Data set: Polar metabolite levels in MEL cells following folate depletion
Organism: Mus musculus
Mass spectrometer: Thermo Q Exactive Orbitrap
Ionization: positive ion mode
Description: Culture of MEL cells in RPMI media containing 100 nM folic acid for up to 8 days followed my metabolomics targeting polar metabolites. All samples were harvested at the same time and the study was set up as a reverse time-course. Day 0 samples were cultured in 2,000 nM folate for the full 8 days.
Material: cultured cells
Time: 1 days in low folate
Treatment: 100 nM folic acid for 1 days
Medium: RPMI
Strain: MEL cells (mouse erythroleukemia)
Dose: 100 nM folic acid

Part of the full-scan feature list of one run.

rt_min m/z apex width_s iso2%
8.63 360.140 4.0e5 16 -
8.63 313.983 2.4e5 11 -
8.63 322.106 2.4e5 9 -
8.63 215.016 2.0e5 9 -
8.63 257.048 1.7e5 7 -
8.63 173.056 1.7e5 21 -
8.63 233.026 1.4e5 7 -
8.63 332.045 1.3e5 9 -
8.63 288.055 1.0e5 7 -
8.63 219.097 9.2e4 14 -
8.63 313.038 8.5e4 10 -
8.63 221.077 8.2e4 11 -
8.63 336.022 6.7e4 7 -
8.63 410.022 6.6e4 7 -
8.63 680.478 6.0e4 16 -
8.63 138.055 5.8e4 11 -
8.63 341.081 5.4e4 7 -
8.63 415.211 5.3e4 53 -
8.65 296.024 7.3e4 9 -
8.67 190.035 7.6e5 25 -
8.67 156.029 6.9e5 23 -
8.67 228.071 6.4e5 18 -
8.67 314.034 2.7e5 10 -
8.67 230.113 2.3e5 11 -
8.67 337.160 1.8e5 13 -
8.67 157.013 1.5e5 14 -
8.67 231.097 1.4e5 16 -
8.67 346.124 1.3e5 13 -
8.67 175.024 1.1e5 9 -
8.67 128.034 1.1e5 11 -
8.67 307.026 7.1e4 9 -
8.67 313.050 7.1e4 11 -
8.67 222.030 6.8e4 9 -
8.67 309.094 6.6e4 11 -
8.67 312.987 5.4e4 11 -
8.69 362.101 5.4e4 11 -
8.71 330.102 4.6e5 14 -
8.71 85.028 2.0e5 9 -
8.71 720.018 1.8e5 16 -
8.71 115.957 1.8e5 18 -
8.71 343.005 1.8e5 16 -
8.71 226.055 1.6e5 11 -
8.71 474.103 1.3e5 9 -
8.71 345.002 1.3e5 11 -
8.71 722.015 1.3e5 11 -
8.71 248.113 1.1e5 11 -
8.71 329.105 1.1e5 13 -
8.71 720.053 8.8e4 9 -
8.71 341.008 7.8e4 14 -
8.71 117.954 7.3e4 14 -
8.71 291.999 7.2e4 9 -
8.71 209.049 6.8e4 9 -
8.71 416.225 6.0e4 16 -
8.71 304.067 5.7e4 11 -
8.71 291.640 5.7e4 9 -
8.71 346.999 5.6e4 11 -
8.73 301.074 3.5e5 16 -
8.75 550.062 2.3e5 11 -
8.75 84.044 9.7e4 14 -
8.75 347.953 9.3e4 7 -
8.75 386.146 9.3e4 9 -
8.75 172.097 6.9e4 16 -
8.75 291.038 5.6e4 10 -
8.79 181.038 4.9e5 20 -
8.79 79.229 3.9e5 20 -
8.79 79.007 3.3e5 18 -
8.79 79.451 2.9e5 18 -
8.79 553.059 2.8e5 16 -
8.79 332.146 2.5e5 14 -
8.79 662.059 2.1e5 11 -
8.79 466.057 1.8e5 9 -
8.79 154.980 1.6e5 16 -
8.79 380.048 1.5e5 13 -
8.79 78.785 1.4e5 16 -
8.79 874.071 1.4e5 9 -
8.79 176.055 1.0e5 11 -
8.79 420.551 9.5e4 5 -
8.79 341.044 8.5e4 14 -
8.81 344.041 2.5e5 18 -
8.81 397.044 1.4e5 12 -
8.81 350.120 9.4e4 14 -
8.82 162.076 5.0e5 18 -
8.82 292.102 5.0e5 14 -
8.82 660.063 3.8e5 9 -
8.82 718.021 2.2e5 18 -
8.82 269.976 2.2e5 10 -
8.82 339.047 2.0e5 10 -
8.82 147.029 1.9e5 11 -
8.82 364.089 1.2e5 3 -
8.82 452.044 1.0e5 11 -
8.82 378.056 8.9e4 9 -
8.82 412.117 8.2e4 5 -
8.84 443.168 1.3e5 19 -
8.84 355.171 7.5e4 8 -
8.86 74.060 7.8e5 11 -
8.86 258.250 7.2e5 5 -
8.86 85.028 5.6e5 9 -
8.86 127.039 5.1e5 14 -
8.86 111.008 4.9e5 18 -
8.86 144.065 3.9e5 23 -
